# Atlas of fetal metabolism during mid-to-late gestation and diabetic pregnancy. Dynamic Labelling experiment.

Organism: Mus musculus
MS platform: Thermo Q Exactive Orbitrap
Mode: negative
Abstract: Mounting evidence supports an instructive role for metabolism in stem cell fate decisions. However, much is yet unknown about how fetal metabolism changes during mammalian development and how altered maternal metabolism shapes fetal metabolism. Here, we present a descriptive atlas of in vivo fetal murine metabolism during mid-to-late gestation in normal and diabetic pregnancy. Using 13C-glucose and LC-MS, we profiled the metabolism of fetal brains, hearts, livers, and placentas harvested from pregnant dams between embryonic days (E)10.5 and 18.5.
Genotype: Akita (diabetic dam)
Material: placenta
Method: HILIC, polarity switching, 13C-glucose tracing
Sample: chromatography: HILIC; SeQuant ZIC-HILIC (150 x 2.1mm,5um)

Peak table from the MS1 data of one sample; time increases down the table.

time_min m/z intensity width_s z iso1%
6.22 360.1052 1.2e5 11 - -
6.22 542.3267 9.3e4 11 - -
6.22 300.1192 7.3e4 11 - -
6.22 260.1494 5.9e4 11 - -
6.22 358.0299 4.5e4 11 - -
6.26 272.0879 1.4e5 14 - -
6.26 310.0770 1.4e5 14 - -
6.26 190.0344 1.1e5 52 - -
6.26 309.0930 9.9e4 17 - -
6.26 236.0763 9.4e4 14 - -
6.31 263.9165 1.7e5 15 - -
6.31 162.9563 7.7e4 215 - -
6.36 121.9903 1.5e5 15 - -
6.36 81.9514 1.4e5 12 - -
6.36 80.9637 1.4e5 24 - -
6.36 188.9727 1.2e5 18 - -
6.36 225.9602 1.1e5 18 - -
6.36 189.0866 9.6e4 12 - -
6.36 207.9882 8.2e4 15 - -
6.36 197.9384 6.3e4 15 - -
6.36 204.9676 5.4e4 15 - -
6.36 435.1714 3.9e4 18 - -
6.41 123.9853 2.0e5 15 - -
6.41 464.8801 2.0e5 15 - -
6.41 124.0253 1.9e5 15 - -
6.41 228.0629 1.7e5 12 - -
6.41 279.9290 1.6e5 15 - -
6.41 259.9739 1.6e5 12 - -
6.41 482.8519 1.5e5 12 - -
6.41 263.9551 1.4e5 15 - -
6.41 329.0236 1.4e5 15 - -
6.41 562.7998 1.2e5 15 - -
6.41 363.8721 7.9e4 15 - -
6.46 194.9912 2.0e5 16 - -
6.46 319.8825 1.5e5 15 - -
6.46 226.9951 1.5e5 19 - -
6.46 401.8275 1.3e5 18 - -
6.46 439.8225 9.8e4 15 - -
6.46 455.7962 9.2e4 18 - -
6.46 382.8514 8.7e4 18 - -
6.46 546.8259 8.5e4 12 - -
6.46 385.8539 5.7e4 12 - -
6.46 159.0656 5.4e4 58 - -
6.46 228.9931 4.8e4 13 - -
6.51 187.0904 1.9e5 13 - -
6.51 219.0263 1.9e5 13 - -
6.51 110.0709 1.6e5 13 - -
6.51 155.0576 1.0e5 23 - -
6.51 403.5539 9.6e4 31 - -
6.51 376.7697 9.3e4 16 - -
6.51 328.0774 9.2e4 10 - -
6.51 240.8564 6.4e4 19 - -
6.51 309.1082 6.2e4 16 - -
6.51 203.9070 5.4e4 19 - -
6.51 219.8809 5.2e4 19 - -
6.51 231.0199 3.9e4 19 - -
6.51 250.1439 2.9e4 26 - -
6.56 247.9834 2.0e5 26 - -
6.56 329.9289 1.4e5 13 - -
6.56 112.9866 1.4e5 19 - -
6.56 285.8530 1.3e5 22 - -
6.56 307.1135 1.3e5 13 - -
6.56 136.0501 1.2e5 38 - -
6.56 260.8787 1.1e5 23 - -
6.56 430.7378 9.6e4 16 - -
6.56 313.9553 6.9e4 10 - -
6.56 232.0094 6.8e4 32 - -
6.56 303.8249 6.8e4 19 - -
6.56 360.7960 6.5e4 16 - -
6.56 357.7930 6.4e4 16 - -
6.56 168.9531 6.3e4 23 - -
6.56 338.8139 5.3e4 16 - -
6.56 140.9381 4.6e4 35 - -
6.56 432.7359 4.4e4 13 - -
6.56 110.0345 4.2e4 35 - -
6.56 107.0429 4.0e4 44 - -
6.56 92.0239 3.9e4 26 - -
6.56 81.0443 3.3e4 32 - -
6.56 436.7719 3.2e4 13 - -
6.56 160.0502 3.1e4 16 - -
6.56 187.0606 3.1e4 29 - -
6.56 269.8790 2.9e4 13 - -
6.56 199.9074 2.9e4 16 - -
6.56 116.9538 2.7e4 16 - -
6.56 359.7911 2.5e4 13 - -
6.56 103.0022 2.2e4 19 - -
6.62 204.9120 1.9e5 35 - -
6.62 245.0114 1.6e5 13 - -
6.62 72.9916 1.1e5 16 - -
6.62 414.7641 9.0e4 19 - -
6.62 193.0341 8.2e4 16 - -
6.62 396.1130 6.7e4 44 - -
6.62 342.8240 6.6e4 19 - -
6.62 194.9065 6.6e4 19 - -
6.62 496.7096 6.4e4 16 - -
6.62 512.6831 5.6e4 13 - -
6.62 341.8188 5.0e4 13 - -
6.62 123.9007 4.8e4 32 - -
6.62 178.9327 4.5e4 32 - -
6.62 398.7901 4.3e4 13 - -
6.62 416.7621 3.7e4 13 - -
6.62 146.0343 3.2e4 32 - -
6.62 185.0809 3.0e4 29 - -
6.68 405.9921 1.5e5 9 - -
6.68 241.0107 1.1e5 19 - -
6.68 808.1156 4.5e4 16 - -
6.68 253.0555 4.2e4 19 - -
6.68 480.7356 3.6e4 13 - -
6.68 439.7383 2.4e4 13 - -
6.73 159.0283 9.3e4 22 - -
6.73 376.0997 5.2e4 13 - -
6.73 241.2161 2.4e4 29 - -
6.73 269.2111 2.4e4 19 - -
6.78 311.1084 2.0e5 22 - -
6.78 218.0658 1.8e5 13 - -
6.78 224.9673 1.4e5 13 - -
6.78 111.0185 1.2e5 25 - -
6.78 153.0266 1.1e5 13 - -
6.78 274.1764 9.4e4 16 - -
6.78 95.0236 9.1e4 25 - -
6.78 145.0503 9.0e4 61 - -
6.78 245.0171 8.1e4 13 - -
6.78 336.1666 7.1e4 19 - -
6.78 376.8943 6.7e4 13 - -
6.78 319.0771 5.1e4 13 - -
6.78 426.1286 4.6e4 16 - -
6.78 139.0498 4.1e4 26 - -
6.78 155.1064 2.3e4 19 - -
6.84 385.1448 1.9e5 13 - -
6.84 73.5677 1.8e5 13 - -
6.84 304.9549 1.8e5 13 - -
6.84 427.1242 1.6e5 16 - -
6.84 149.0438 1.5e5 19 - -
6.84 313.1117 1.4e5 22 - -
6.84 107.0236 1.3e5 25 - -
6.84 165.0178 1.3e5 16 - -
6.84 700.0547 1.2e5 16 - -
6.84 684.0816 1.1e5 25 - -
6.84 333.0581 1.0e5 44 - -
6.84 756.0205 1.0e5 13 - -
6.84 145.0681 8.9e4 22 - -
6.84 328.1337 8.6e4 25 - -
6.84 727.0657 8.3e4 13 - -
6.84 165.9897 8.1e4 16 - -
6.84 255.0378 7.6e4 16 - -
6.84 97.0393 6.4e4 25 - -
6.84 240.9811 6.2e4 13 - -
6.84 322.9267 6.2e4 13 - -
6.84 360.9214 6.1e4 13 - -
6.84 145.0699 5.2e4 16 - -
6.84 73.5667 4.5e4 19 - -
6.84 102.9424 4.4e4 13 - -
6.84 330.1406 3.6e4 16 - -
6.84 433.1443 3.5e4 13 - -
6.84 189.0866 3.0e4 16 - -
6.84 100.9632 2.9e4 32 - -
6.84 235.1202 2.9e4 32 - -
6.89 121.0392 1.9e5 28 - -
6.89 310.1133 1.8e5 16 - -
6.89 562.0331 1.2e5 19 - -
6.89 217.1182 7.0e4 16 - -
6.89 158.9685 4.8e4 31 - -
6.89 842.1622 4.7e4 25 - -
6.89 316.1331 3.7e4 16 - -
6.89 408.0095 3.5e4 19 - -
6.89 329.1373 3.5e4 19 - -
6.89 148.9511 1.9e4 26 - -
6.94 185.0749 2.0e5 34 - -
6.94 145.0651 1.6e5 25 - -
6.94 294.0947 1.3e5 22 - -
6.94 272.0880 1.0e5 16 - -
6.94 99.0437 8.6e4 22 - -
6.94 359.1180 6.3e4 16 - -
6.94 152.5331 5.3e4 22 - -
6.94 144.0652 4.8e4 25 - -
6.94 168.9894 4.6e4 34 - -
6.94 167.0642 4.6e4 34 - -
6.94 170.9686 4.5e4 31 - -
6.94 128.9580 4.1e4 26 - -
6.94 126.9788 3.5e4 22 - -
6.94 123.0469 3.5e4 31 - -
7.00 328.0572 1.1e5 12 - -
7.00 420.1164 4.7e4 15 - -
7.00 182.0647 3.1e4 25 - -
7.05 223.9929 1.5e5 12 - -
7.05 239.9670 1.5e5 12 - -
7.05 330.0696 1.3e5 12 - -
7.05 141.0155 3.5e4 40 - -
7.05 153.0154 3.4e4 22 - -
7.05 90.0173 3.2e4 25 - -
7.05 78.9654 2.5e4 34 - -
7.10 331.0537 2.0e5 18 - -
7.10 314.0861 2.0e5 12 - -
7.10 299.0968 1.8e5 15 - -
7.10 298.1124 1.5e5 19 - -
7.10 441.1028 1.5e5 12 - -
7.10 147.0416 1.4e5 18 - -
7.10 337.0519 1.1e5 12 - -
7.10 353.0256 1.1e5 12 - -
7.10 335.0734 9.3e4 15 - -
7.10 234.9767 8.1e4 15 - -
7.10 223.9833 6.9e4 18 - -
7.10 270.9616 6.4e4 12 - -
7.10 219.0027 5.4e4 12 - -
7.10 289.9553 5.4e4 15 - -
7.10 261.0718 5.1e4 28 - -
7.10 207.0027 4.3e4 12 - -
7.10 632.2014 4.1e4 28 - -
7.10 100.0389 3.5e4 40 - -
7.10 187.0962 3.2e4 113 - -
7.15 143.0335 1.8e5 37 - -
7.15 625.1577 1.5e5 25 - -
7.15 793.1689 1.4e5 12 - -
7.15 181.0257 1.4e5 15 - -
7.15 457.1667 1.4e5 24 - -
7.15 260.0224 1.3e5 12 - -
7.15 365.1337 1.2e5 24 - -
7.15 302.0998 1.2e5 15 - -
7.15 124.9995 9.4e4 15 - -
7.15 208.0093 8.9e4 18 - -
7.15 340.0301 8.8e4 12 - -
7.15 212.0639 8.5e4 12 - -
7.15 240.0380 8.4e4 15 - -
7.15 316.1152 8.0e4 15 - -
7.15 442.1656 7.8e4 15 - -
7.15 341.1483 7.5e4 15 - -
7.15 376.1339 7.4e4 19 - -
7.15 581.1936 7.1e4 12 - -
7.15 230.0176 6.9e4 12 - -
7.15 436.1569 6.8e4 12 - -
7.15 228.0379 6.3e4 12 - -
7.15 170.0147 6.1e4 18 - -
7.15 88.0416 6.1e4 31 - -
7.15 296.0367 5.8e4 28 - -
7.15 185.0554 5.6e4 15 - -
7.15 300.0837 5.3e4 15 - -
7.15 90.0263 4.8e4 37 - -
7.15 312.0754 4.8e4 12 - -
7.15 167.0099 4.8e4 12 - -
7.15 378.1484 4.3e4 15 - -
7.15 125.0222 4.3e4 37 - -
7.15 174.9764 3.9e4 12 - -
7.15 184.0715 2.5e4 24 - -
7.19 206.9623 2.0e5 18 - -
7.19 119.0334 1.9e5 41 - -
7.19 92.0330 1.9e5 41 - -
7.19 99.0073 1.6e5 31 - -
7.19 247.0923 1.4e5 25 - -
7.19 190.9883 1.3e5 18 - -
7.19 283.0288 1.3e5 15 - -
7.19 316.1446 1.3e5 12 - -
7.19 224.9728 1.2e5 15 - -
7.19 221.0517 1.2e5 18 - -
7.19 443.1386 1.1e5 31 - -
7.19 290.1180 1.1e5 12 - -
7.19 131.0333 1.0e5 56 - -
7.19 349.1603 8.2e4 34 - -
7.19 96.9976 7.2e4 12 - -
7.19 224.0638 6.8e4 12 - -
7.19 137.9878 6.7e4 15 - -
7.19 126.0159 5.9e4 12 - -
7.19 401.0740 5.4e4 19 - -
7.19 102.0263 4.6e4 34 - -
7.19 126.0135 4.4e4 12 - -
7.19 130.9970 4.4e4 22 - -
7.19 141.0113 4.2e4 15 - -
7.19 266.0362 3.7e4 12 - -
7.19 297.2423 3.2e4 47 - -
7.19 188.0339 2.8e4 87 - -
7.19 176.9345 2.6e4 25 - -
7.25 145.0967 1.9e5 18 - -
7.25 469.0874 1.7e5 15 - -
7.25 264.1079 1.5e5 22 - -
7.25 209.0290 1.4e5 21 - -
7.25 187.1075 1.2e5 12 - -
7.25 217.0817 9.9e4 25 - -
7.25 225.0980 8.9e4 22 - -
7.25 216.0514 8.6e4 22 - -
7.25 410.0144 6.3e4 19 - -
7.25 423.0282 5.3e4 28 - -
7.25 223.0489 3.8e4 28 - -
7.25 311.0973 3.6e4 24 - -
7.30 183.0396 1.1e5 16 - -
7.30 202.1184 5.6e4 9 - -
7.30 169.0603 5.2e4 12 - -
7.30 132.0218 4.1e4 16 - -
7.30 243.0977 3.0e4 12 - -
7.30 183.9661 2.0e4 938 - -
7.35 272.0532 2.0e5 16 - -
7.35 303.0225 2.0e5 9 - -
7.35 317.0379 1.2e5 9 - -
7.35 209.9773 1.1e5 16 - -
7.35 142.0495 8.1e4 29 - -
7.35 90.0456 7.7e4 12 - -
7.35 133.0258 7.1e4 12 - -
7.35 213.0157 6.4e4 34 - -
7.35 289.0554 6.3e4 9 - -
7.35 361.0024 5.1e4 12 - -
7.35 325.0043 4.4e4 22 - -
7.35 283.1040 4.3e4 31 - -
7.35 225.9512 4.2e4 9 - -
7.35 139.0499 4.2e4 16 - -
7.35 353.0504 4.2e4 9 - -
7.35 626.1603 3.8e4 22 - -
7.35 144.0651 2.6e4 19 - -
7.40 343.0896 1.3e5 19 - -
7.40 252.0035 1.3e5 22 - -
7.40 196.0213 6.9e4 13 - -
7.40 208.0190 5.5e4 31 - -
7.40 291.9233 3.3e4 25 - -
7.40 281.0867 3.0e4 16 - -
7.40 184.0611 2.8e4 52 - -
7.40 132.0188 2.4e4 19 - -
7.40 99.9243 2.3e4 141 - -
7.40 199.1325 1.5e4 49 - -
7.45 236.0293 1.9e5 22 - -
7.45 140.0104 6.7e4 22 - -
7.45 382.0989 5.9e4 16 - -
7.45 410.0969 5.8e4 37 - -
7.45 231.0597 5.1e4 13 - -
7.45 301.9647 4.4e4 25 - -
7.45 214.0579 4.2e4 16 - -
7.45 251.0775 1.8e4 19 - -
7.45 240.1424 1.6e4 26 - -
7.51 295.0188 2.1e5 26 - -
7.51 310.9929 1.2e5 13 - -
7.51 95.9603 7.5e4 29 - -
7.51 316.0332 5.6e4 36 - -
7.51 260.8788 4.2e4 35 - -
7.51 134.9240 4.1e4 25 - -
7.51 226.9952 2.4e4 16 - -
7.51 154.0260 2.2e4 22 - -
7.51 241.0108 1.9e4 16 - -
7.51 108.0440 1.4e4 22 - -
7.56 115.0489 2.0e5 16 - -
7.56 190.0166 1.8e5 16 - -
7.56 168.0416 1.7e5 28 - -
7.56 152.0103 1.2e5 29 - -
7.56 118.9500 6.5e4 29 - -
7.56 250.0921 5.1e4 19 - -
7.56 260.0062 4.6e4 26 - -
7.56 180.9505 4.0e4 26 - -
7.56 211.9987 4.0e4 26 - -
7.56 136.9607 3.5e4 29 - -
7.56 144.9740 3.4e4 39 - -
7.56 280.0347 3.1e4 16 - -
7.56 84.0440 2.9e4 19 - -
7.56 306.0487 2.9e4 16 - -
7.56 228.0630 2.8e4 19 - -
7.56 225.0637 2.6e4 19 - -
7.56 98.9724 2.6e4 22 - -
7.56 96.9649 2.5e4 13 - -
7.56 125.8989 1.6e4 13 - -
7.56 137.9391 1.4e4 22 - -
7.62 194.0033 1.2e5 13 - -
7.62 132.0239 1.1e5 22 - -
7.62 337.0769 9.3e4 13 - -
7.62 275.9494 5.6e4 22 - -
7.62 259.9755 4.7e4 13 - -
7.62 244.0322 3.7e4 22 - -
7.62 382.5489 2.0e4 13 - -
7.62 160.0503 1.6e4 19 - -
7.67 480.1815 7.8e4 19 - -
7.67 316.1137 6.3e4 22 - -
7.67 308.0975 5.7e4 37 - -
7.67 192.9878 3.5e4 26 - -
7.67 356.1061 2.8e4 16 - -
7.67 170.0809 1.8e4 49 - -
7.67 311.9622 1.2e4 16 - -
7.72 174.0151 9.7e4 23 - -
7.72 258.0586 3.3e4 16 - -
7.72 326.8503 3.3e4 26 - -
7.72 239.0155 2.7e4 22 - -
7.72 296.0852 2.4e4 13 - -
7.72 180.0652 1.4e4 16 - -
7.78 196.0689 1.7e5 16 - -
7.78 211.0000 1.5e5 26 - -
7.78 347.9993 1.1e5 16 - -
7.78 244.9047 7.6e4 36 - -
7.78 310.8765 5.3e4 27 - -
7.78 212.0430 4.1e4 13 - -
7.78 236.0630 3.5e4 22 - -
7.78 580.0436 3.5e4 17 - -
7.78 178.9326 2.8e4 33 - -
7.78 157.0603 2.7e4 20 - -
7.78 350.8686 2.4e4 20 - -
7.78 125.0093 2.2e4 19 - -
7.78 252.0368 1.6e4 19 - -
7.78 239.0762 1.5e4 26 - -
7.78 221.1535 1.5e4 29 - -
7.83 416.0250 1.8e5 20 - -
7.83 150.0328 1.5e5 13 - -
7.83 103.0386 1.4e5 27 - -
7.83 268.0851 1.2e5 16 - -
7.83 122.9660 1.2e5 49 - -
7.83 171.0397 9.4e4 20 - -
7.83 228.9307 8.1e4 30 - -
7.83 525.0535 7.5e4 17 - -
7.83 162.9590 6.8e4 27 - -
7.83 571.0798 5.5e4 17 - -
